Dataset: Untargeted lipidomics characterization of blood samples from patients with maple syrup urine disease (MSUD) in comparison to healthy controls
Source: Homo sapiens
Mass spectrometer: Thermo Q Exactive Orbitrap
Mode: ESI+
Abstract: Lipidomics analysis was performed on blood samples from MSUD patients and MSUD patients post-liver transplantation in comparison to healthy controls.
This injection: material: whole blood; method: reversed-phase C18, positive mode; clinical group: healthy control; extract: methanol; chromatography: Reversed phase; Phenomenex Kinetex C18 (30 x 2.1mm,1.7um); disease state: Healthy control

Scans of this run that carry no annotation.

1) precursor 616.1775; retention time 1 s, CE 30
peak_mz         norm. int. (%)
-------------------------------
97.855          40.3
112.060         34.5
151.988         38.5
168.172         37.0
539.512         47.5
557.162         50.4
604.674         43.8
609.352         52.9
616.177         100.0

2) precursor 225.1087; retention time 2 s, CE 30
peak_mz         norm. int. (%)
-------------------------------
101.009         13.0
119.019         56.2
124.025         10.0
137.029         18.5
142.035         100.0
160.046         20.7
161.066         29.2
179.077         19.2

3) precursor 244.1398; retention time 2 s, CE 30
peak_mz         norm. int. (%)
-------------------------------
101.009         19.5
119.019         87.7
137.029         53.5
142.035         75.0
160.046         25.9
161.066         100.0
179.077         70.7

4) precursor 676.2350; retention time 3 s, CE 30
peak_mz         norm. int. (%)
-------------------------------
127.849         27.3
223.913         27.8
327.283         35.1
557.166         57.4
616.174         100.0

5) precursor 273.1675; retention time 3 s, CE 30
peak_mz         norm. int. (%)
-------------------------------
59.945          8.0
96.902          8.7
211.151         9.4
273.167         100.0

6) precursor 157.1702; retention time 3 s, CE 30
peak_mz         norm. int. (%)
-------------------------------
56.172          10.0
59.480          10.3
81.730          11.0
86.805          10.7
93.690          13.0
112.364         12.2
116.424         11.6
117.326         15.8
119.353         12.1
121.914         12.1
127.048         11.9
131.629         12.7
135.419         13.9
157.170         100.0

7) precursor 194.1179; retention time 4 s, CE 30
peak_mz         norm. int. (%)
-------------------------------
58.066          12.1
73.029          10.4
78.010          9.5
78.871          9.2
135.044         27.4
194.118         100.0

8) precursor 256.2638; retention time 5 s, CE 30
peak_mz         norm. int. (%)
-------------------------------
165.106         41.1
241.141         43.3
256.263         100.0

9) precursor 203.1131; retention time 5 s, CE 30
peak_mz         norm. int. (%)
-------------------------------
58.891          79.6
81.960          98.6
119.019         100.0
126.107         82.6
149.131         86.6

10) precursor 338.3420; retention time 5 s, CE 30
peak_mz         norm. int. (%)
-------------------------------
55.073          76.0
74.949          81.1
101.095         81.7
160.041         100.0

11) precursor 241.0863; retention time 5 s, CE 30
peak_mz         norm. int. (%)
-------------------------------
98.976          100.0
114.983         8.7
116.986         58.7
134.997         31.3
140.002         12.7
158.013         23.4
169.876         5.1
176.023         7.7
176.983         17.5

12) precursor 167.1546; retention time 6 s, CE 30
peak_mz         norm. int. (%)
-------------------------------
68.936          8.0
116.868         10.3
123.117         10.4
149.024         20.0
167.154         100.0

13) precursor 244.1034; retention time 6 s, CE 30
peak_mz         norm. int. (%)
-------------------------------
101.009         40.5
119.019         100.0
124.025         9.9
137.030         19.0
142.035         52.3
143.056         5.7
160.046         9.2
161.066         57.5
179.077         26.1

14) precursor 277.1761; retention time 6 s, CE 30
peak_mz         norm. int. (%)
-------------------------------
74.989          49.7
80.086          53.1
90.885          53.0
111.070         56.0
157.050         100.0
174.112         98.6
267.013         56.1
277.176         84.5

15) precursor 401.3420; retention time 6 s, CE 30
peak_mz         norm. int. (%)
-------------------------------
123.879         82.5
135.072         78.9
166.799         87.0
375.001         100.0

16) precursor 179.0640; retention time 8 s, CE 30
peak_mz         norm. int. (%)
-------------------------------
119.882         9.5
120.937         10.0
135.153         9.8
179.064         100.0

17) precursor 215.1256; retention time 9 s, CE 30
peak_mz         norm. int. (%)
-------------------------------
51.582          21.8
56.473          21.4
56.886          25.9
74.619          29.3
77.837          26.2
83.261          26.9
91.553          45.1
103.194         30.4
215.126         100.0

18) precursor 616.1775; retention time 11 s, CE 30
peak_mz         norm. int. (%)
-------------------------------
71.880          17.8
107.011         20.7
184.822         18.0
200.031         20.7
441.536         20.3
510.249         20.2
557.163         45.2
616.180         100.0

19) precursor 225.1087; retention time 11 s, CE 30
peak_mz         norm. int. (%)
-------------------------------
101.009         14.6
119.019         79.6
124.025         9.6
137.030         30.3
142.035         100.0
160.046         29.9
161.066         42.1
179.077         30.9

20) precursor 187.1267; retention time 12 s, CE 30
peak_mz         norm. int. (%)
-------------------------------
63.037          22.5
88.022          100.0
93.033          22.7
98.985          58.2
104.993         38.6
140.995         68.4
159.112         30.7
187.128         49.0

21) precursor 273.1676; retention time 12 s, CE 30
peak_mz         norm. int. (%)
-------------------------------
50.919          24.8
52.025          26.5
213.165         27.9
273.167         100.0

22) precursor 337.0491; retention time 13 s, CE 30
peak_mz         norm. int. (%)
-------------------------------
221.074         1.6
223.091         2.2
247.054         3.4
251.049         3.1
265.065         38.6
277.028         6.9
283.075         10.8
291.043         2.3
293.059         3.2
309.054         17.8
337.049         100.0

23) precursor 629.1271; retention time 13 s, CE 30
peak_mz         norm. int. (%)
-------------------------------
69.903          4.5
112.896         14.5
144.988         5.4
265.063         6.1
315.068         66.3
320.204         5.7
337.049         64.9
412.965         38.3
475.701         5.3
514.100         13.9
519.779         5.7
629.129         100.0

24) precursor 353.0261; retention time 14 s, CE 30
peak_mz         norm. int. (%)
-------------------------------
96.958          2.3
114.893         1.3
165.979         1.6
183.989         2.0
263.030         1.7
265.048         3.2
281.039         15.2
293.003         1.3
299.050         2.0
307.018         2.2
309.037         6.4
325.029         8.6
327.047         1.3
353.024         100.0

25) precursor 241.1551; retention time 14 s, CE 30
peak_mz         norm. int. (%)
-------------------------------
58.066          0.8
84.081          0.6
128.107         0.9
196.097         1.1
241.155         100.0

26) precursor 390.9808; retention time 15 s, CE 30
peak_mz         norm. int. (%)
-------------------------------
112.896         41.2
114.894         14.0
149.024         20.1
196.878         5.3
225.055         7.6
243.065         7.5
261.075         3.1
287.055         15.9
300.997         3.7
305.066         9.2
331.044         14.9
355.012         3.1
372.968         5.1
390.980         100.0

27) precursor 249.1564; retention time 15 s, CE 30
peak_mz         norm. int. (%)
-------------------------------
87.110          6.2
94.930          7.5
112.896         51.6
114.894         100.0
116.891         19.1
118.087         72.6
136.049         33.8
166.951         30.0
191.040         39.6
209.918         6.9
249.157         6.7

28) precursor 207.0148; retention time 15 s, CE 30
peak_mz         norm. int. (%)
-------------------------------
94.930          4.4
120.081         17.0
166.084         100.0
207.014         38.4

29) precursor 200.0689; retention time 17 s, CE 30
peak_mz         norm. int. (%)
-------------------------------
140.995         100.0
150.136         9.9
159.121         8.7
162.851         9.9
200.068         82.6

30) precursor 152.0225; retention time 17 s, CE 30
peak_mz         norm. int. (%)
-------------------------------
50.070          32.3
65.997          52.4
92.050          57.9
120.044         100.0

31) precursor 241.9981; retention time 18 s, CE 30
peak_mz         norm. int. (%)
-------------------------------
56.911          21.7
104.092         25.0
112.050         23.5
147.008         26.9
160.891         26.6
187.784         26.7
241.998         100.0

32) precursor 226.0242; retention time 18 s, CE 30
peak_mz         norm. int. (%)
-------------------------------
56.237          21.0
56.426          19.4
75.155          19.9
86.097          26.2
91.554          100.0
96.081          22.6
226.026         27.3

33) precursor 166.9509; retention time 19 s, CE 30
peak_mz         norm. int. (%)
-------------------------------
51.025          16.3
94.930          26.5
121.085         100.0
126.022         64.0
144.032         20.3
166.950         24.7

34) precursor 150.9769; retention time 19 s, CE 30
peak_mz         norm. int. (%)
-------------------------------
50.008          97.1
81.070          97.8
86.080          100.0
129.089         87.3
138.869         94.8

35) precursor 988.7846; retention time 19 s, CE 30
peak_mz         norm. int. (%)
-------------------------------
95.028          19.9
136.940         100.0
155.979         17.4
176.876         31.4
218.943         24.3
234.917         66.3
236.915         25.7
278.133         17.8
316.919         28.3
549.612         20.0
625.536         19.3
786.135         21.4

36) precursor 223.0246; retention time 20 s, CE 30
peak_mz         norm. int. (%)
-------------------------------
72.893          14.7
123.934         17.3
136.076         21.4
140.937         63.5
176.059         15.8
185.125         15.8
223.026         100.0

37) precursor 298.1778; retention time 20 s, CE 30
peak_mz         norm. int. (%)
-------------------------------
62.088          59.3
71.733          62.3
75.268          73.2
80.501          66.7
81.500          62.6
92.540          62.7
111.689         74.3
179.241         72.4
190.334         80.3
217.715         100.0
246.518         79.1

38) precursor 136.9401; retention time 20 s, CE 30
peak_mz         norm. int. (%)
-------------------------------
52.213          39.1
67.393          44.4
91.555          60.3
107.750         46.3
136.941         100.0

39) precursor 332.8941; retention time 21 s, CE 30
peak_mz         norm. int. (%)
-------------------------------
136.940         100.0

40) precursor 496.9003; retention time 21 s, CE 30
peak_mz         norm. int. (%)
-------------------------------
136.940         100.0
218.944         16.5
234.917         8.0

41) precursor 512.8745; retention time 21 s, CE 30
peak_mz         norm. int. (%)
-------------------------------
136.940         100.0
218.944         11.9
234.917         15.8

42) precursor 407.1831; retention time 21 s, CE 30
peak_mz         norm. int. (%)
-------------------------------
67.984          10.1
92.945          10.0
112.896         100.0
136.941         18.7
144.928         21.9
160.902         21.1
234.834         14.7
262.286         10.5
407.186         33.7

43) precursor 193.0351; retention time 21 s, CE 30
peak_mz         norm. int. (%)
-------------------------------
70.159          8.2
75.875          7.7
78.200          9.0
84.236          7.7
91.552          9.3
94.930          100.0
101.269         8.1
107.697         7.7
122.674         9.2
142.371         8.6
193.035         23.0

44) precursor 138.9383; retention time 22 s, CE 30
peak_mz         norm. int. (%)
-------------------------------
64.892          62.7
77.006          80.2
91.911          70.7
93.070          91.9
94.930          83.8
110.084         100.0
134.010         78.4
138.938         79.2

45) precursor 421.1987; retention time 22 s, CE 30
peak_mz         norm. int. (%)
-------------------------------
66.040          75.8
85.089          82.1
250.147         96.1
271.883         82.5
311.028         97.9
372.979         90.4
421.201         100.0

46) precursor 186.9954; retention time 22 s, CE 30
peak_mz         norm. int. (%)
-------------------------------
88.022          8.3
104.993         100.0

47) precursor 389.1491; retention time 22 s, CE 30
peak_mz         norm. int. (%)
-------------------------------
51.931          20.0
55.059          20.1
70.996          26.5
73.945          25.0
129.055         50.0
209.010         57.0
252.168         26.1
345.711         29.4
389.150         100.0

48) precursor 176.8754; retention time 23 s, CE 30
peak_mz         norm. int. (%)
-------------------------------
69.959          1.2
94.930          6.3
176.876         100.0

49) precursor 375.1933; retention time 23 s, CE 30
peak_mz         norm. int. (%)
-------------------------------
51.967          11.6
93.987          11.1
112.896         100.0
305.376         15.6
370.357         15.8
371.186         12.7

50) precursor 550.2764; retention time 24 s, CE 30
peak_mz         norm. int. (%)
-------------------------------
53.978          56.0
104.035         65.4
104.108         100.0
184.074         84.2

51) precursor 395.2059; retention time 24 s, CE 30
peak_mz         norm. int. (%)
-------------------------------
77.884          48.9
214.850         59.6
220.973         56.2
260.050         57.2
395.206         100.0

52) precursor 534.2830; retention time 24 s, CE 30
peak_mz         norm. int. (%)
-------------------------------
61.013          59.3
63.927          63.6
67.035          54.9
179.193         100.0
337.155         77.7
503.835         87.1
514.360         84.7

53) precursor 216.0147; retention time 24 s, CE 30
peak_mz         norm. int. (%)
-------------------------------
54.216          33.3
55.606          33.5
64.246          32.8
64.740          34.9
76.698          35.8
77.696          34.9
83.319          33.6
83.956          35.8
91.552          44.8
128.077         37.9
167.650         37.2
216.015         100.0

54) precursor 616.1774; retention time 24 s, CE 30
peak_mz         norm. int. (%)
-------------------------------
52.587          39.2
91.553          100.0
93.537          38.6
101.616         42.5
102.693         42.1
112.462         50.1
117.236         45.5
138.794         50.3
148.743         47.3
205.535         50.1
231.399         51.1
241.764         48.9
246.170         48.9
407.741         53.2

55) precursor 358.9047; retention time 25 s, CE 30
peak_mz         norm. int. (%)
-------------------------------
68.029          24.2
112.896         100.0
178.873         57.7

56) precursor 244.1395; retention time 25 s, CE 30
peak_mz         norm. int. (%)
-------------------------------
60.037          18.9
84.010          19.5
119.019         83.4
137.029         41.9
142.035         69.2
161.066         100.0
179.076         55.7

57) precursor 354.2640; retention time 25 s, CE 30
peak_mz         norm. int. (%)
-------------------------------
61.923          59.5
79.040          65.4
105.070         89.9
190.152         100.0
243.179         84.6
308.911         82.3

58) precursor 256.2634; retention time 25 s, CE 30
peak_mz         norm. int. (%)
-------------------------------
51.919          77.9
54.630          62.8
77.319          77.6
78.221          66.5
79.589          83.6
91.554          100.0
99.429          80.1
125.233         76.0
151.644         75.3
179.725         76.6
256.263         93.3

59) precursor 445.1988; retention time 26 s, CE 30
peak_mz         norm. int. (%)
-------------------------------
64.003          74.0
98.917          87.2
101.064         77.1
263.812         100.0

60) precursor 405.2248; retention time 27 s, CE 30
peak_mz         norm. int. (%)
-------------------------------
54.479          13.7
71.358          14.4
83.638          15.8
91.551          19.5
91.556          14.6
121.983         15.4
140.776         15.1
405.226         100.0

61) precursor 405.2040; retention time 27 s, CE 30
peak_mz         norm. int. (%)
-------------------------------
52.922          52.6
52.989          53.3
62.978          57.7
192.225         79.7
214.180         71.4
279.041         62.9
283.799         100.0
316.189         79.2
316.693         67.7
344.215         84.5
398.199         74.4

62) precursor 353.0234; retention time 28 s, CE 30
peak_mz         norm. int. (%)
-------------------------------
62.725          13.0
73.889          12.7
87.161          14.4
91.554          15.1
92.453          15.8
98.300          16.5
125.542         14.5
134.494         14.4
135.637         13.6
197.025         14.8
353.022         100.0

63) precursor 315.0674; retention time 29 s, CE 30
peak_mz         norm. int. (%)
-------------------------------
63.937          6.6
120.017         7.3
149.059         6.7
183.097         9.7
213.251         7.5
229.068         10.6
246.257         8.0
255.048         19.9
271.078         14.2
283.144         10.3
289.087         15.5
296.304         8.3
315.067         100.0

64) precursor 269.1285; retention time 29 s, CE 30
peak_mz         norm. int. (%)
-------------------------------
99.906          8.4
104.993         100.0
112.114         7.9
112.896         8.6
204.105         9.4
224.107         16.2
226.111         35.6
241.134         27.6
254.106         50.3
269.129         72.1

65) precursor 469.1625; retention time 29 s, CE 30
peak_mz         norm. int. (%)
-------------------------------
62.964          68.0
118.093         87.6
215.067         82.7
303.916         85.4
355.086         88.4
425.953         100.0
445.916         88.7

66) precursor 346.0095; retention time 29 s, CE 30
peak_mz         norm. int. (%)
-------------------------------
53.681          30.2
63.260          43.4
74.440          39.2
87.821          47.4
91.551          72.5
91.556          67.6
112.100         100.0
121.445         39.1
190.540         40.4
195.634         39.2
302.017         57.7

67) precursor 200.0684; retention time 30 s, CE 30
peak_mz         norm. int. (%)
-------------------------------
68.955          60.7
73.955          71.3
82.093          57.2
140.995         85.4
142.924         61.8
184.124         61.3
200.068         100.0

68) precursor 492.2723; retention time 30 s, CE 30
peak_mz         norm. int. (%)
-------------------------------
53.999          37.7
55.604          39.1
57.590          47.4
58.872          40.6
64.863          41.1
66.673          47.8
71.454          43.4
91.552          100.0
97.286          46.1
155.113         60.2
179.143         63.4

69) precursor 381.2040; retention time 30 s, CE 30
peak_mz         norm. int. (%)
-------------------------------
97.945          72.2
168.825         79.0
214.217         91.7
230.025         100.0

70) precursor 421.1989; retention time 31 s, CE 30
peak_mz         norm. int. (%)
-------------------------------
54.251          67.3
91.550          89.6
100.849         81.8
101.285         97.8
132.746         79.3
151.560         90.3
161.735         100.0
184.535         82.3
285.646         87.3
336.251         98.8
408.029         93.1

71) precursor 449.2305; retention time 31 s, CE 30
peak_mz         norm. int. (%)
-------------------------------
142.939         69.8
261.719         86.3
287.125         100.0
358.429         81.2

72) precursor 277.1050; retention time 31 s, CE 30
peak_mz         norm. int. (%)
-------------------------------
94.930          45.0
96.928          47.9
112.896         73.0
123.133         39.3
146.861         40.4
174.113         37.8
178.974         33.7
277.105         100.0

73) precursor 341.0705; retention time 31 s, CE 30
peak_mz         norm. int. (%)
-------------------------------
50.374          17.0
55.814          16.2
58.099          16.9
72.170          18.7
82.233          20.9
91.554          100.0
104.552         19.0
110.567         23.3
113.744         26.1
128.064         20.3
160.901         57.9
176.876         54.4
223.320         20.3

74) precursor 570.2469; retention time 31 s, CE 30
peak_mz         norm. int. (%)
-------------------------------
63.373          10.8
75.163          11.4
91.550          12.0
91.555          16.9
95.359          12.0
99.950          15.9
150.984         12.2
156.042         100.0
226.406         11.9

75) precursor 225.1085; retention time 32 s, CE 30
peak_mz         norm. int. (%)
-------------------------------
94.908          5.7
101.009         12.3
119.019         56.5
124.025         7.2
137.030         19.3
142.035         100.0
160.046         25.2
161.066         26.6
179.076         19.7

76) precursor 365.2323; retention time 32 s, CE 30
peak_mz         norm. int. (%)
-------------------------------
58.920          70.7
70.070          76.8
81.084          75.0
222.270         77.0
279.984         100.0

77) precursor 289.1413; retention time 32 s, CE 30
peak_mz         norm. int. (%)
-------------------------------
54.599          36.8
73.146          46.5
76.642          41.6
79.271          40.7
91.552          100.0
91.557          54.2
142.451         43.9
159.527         49.5
289.139         53.1

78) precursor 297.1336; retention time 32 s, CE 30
peak_mz         norm. int. (%)
-------------------------------
67.104          12.1
91.594          13.0
118.297         13.1
133.065         100.0
179.248         12.4
180.212         14.2
256.263         41.5
290.394         13.6

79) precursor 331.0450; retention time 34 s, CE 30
peak_mz         norm. int. (%)
-------------------------------
50.445          39.2
64.386          43.3
69.280          43.8
86.788          46.1
91.555          100.0
95.412          47.4
98.985          82.7
123.236         48.5
140.312         58.5
320.741         57.8

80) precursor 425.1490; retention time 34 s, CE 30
peak_mz         norm. int. (%)
-------------------------------
57.035          37.0
61.024          41.8
154.848         40.9
175.050         48.4
242.959         44.1
243.221         50.7
413.055         45.3
425.153         100.0

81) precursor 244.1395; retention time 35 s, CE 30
peak_mz         norm. int. (%)
-------------------------------
80.019          7.3
101.009         20.7
119.020         100.0
137.029         23.7
142.035         54.9
157.957         7.6
160.046         15.8
161.066         96.5
179.077         37.7

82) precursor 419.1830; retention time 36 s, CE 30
peak_mz         norm. int. (%)
-------------------------------
54.018          52.0
71.087          100.0
136.178         59.0
149.023         58.0
152.191         55.1

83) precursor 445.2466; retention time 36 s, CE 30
peak_mz         norm. int. (%)
-------------------------------
57.418          9.8
59.061          100.0
91.554          15.7
130.910         12.4
147.573         14.1
197.270         13.7

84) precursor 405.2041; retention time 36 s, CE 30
peak_mz         norm. int. (%)
-------------------------------
64.145          31.3
66.870          25.5
84.451          28.4
87.516          29.6
91.552          100.0
95.511          31.6
175.860         32.6
197.170         31.4
234.524         34.9
308.526         38.8
344.164         39.1

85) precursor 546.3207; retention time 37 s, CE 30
peak_mz         norm. int. (%)
-------------------------------
59.951          16.5
75.046          17.0
162.022         23.0
399.267         100.0

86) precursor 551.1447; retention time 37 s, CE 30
peak_mz         norm. int. (%)
-------------------------------
51.004          43.4
54.212          39.6
58.716          44.0
63.804          47.9
65.821          39.5
70.814          43.4
91.552          100.0
91.557          55.1
102.294         46.9
161.313         50.5
181.267         54.5

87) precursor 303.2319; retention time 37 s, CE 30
peak_mz         norm. int. (%)
-------------------------------
50.324          45.7
53.557          40.8
84.434          43.2
91.360          44.3
91.555          100.0
162.369         49.3
175.052         48.5
198.695         52.5
303.232         61.0

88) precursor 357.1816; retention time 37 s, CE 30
peak_mz         norm. int. (%)
-------------------------------
87.972          62.3
118.145         63.8
144.168         68.7
176.875         100.0

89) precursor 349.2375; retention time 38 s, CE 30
peak_mz         norm. int. (%)
-------------------------------
67.937          5.2
97.029          11.8
137.046         100.0
229.195         5.4
233.043         6.4
260.098         5.6

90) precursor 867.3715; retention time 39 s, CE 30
peak_mz         norm. int. (%)
-------------------------------
65.048          74.7
103.907         82.1
218.966         74.1
301.820         85.4
370.858         85.8
649.714         91.4
675.321         85.0
701.579         87.1
738.721         100.0
765.599         97.2
769.567         87.7

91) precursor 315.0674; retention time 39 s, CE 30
peak_mz         norm. int. (%)
-------------------------------
129.837         18.5
216.758         20.3
264.739         20.2
283.146         25.2
297.349         22.2
315.068         100.0
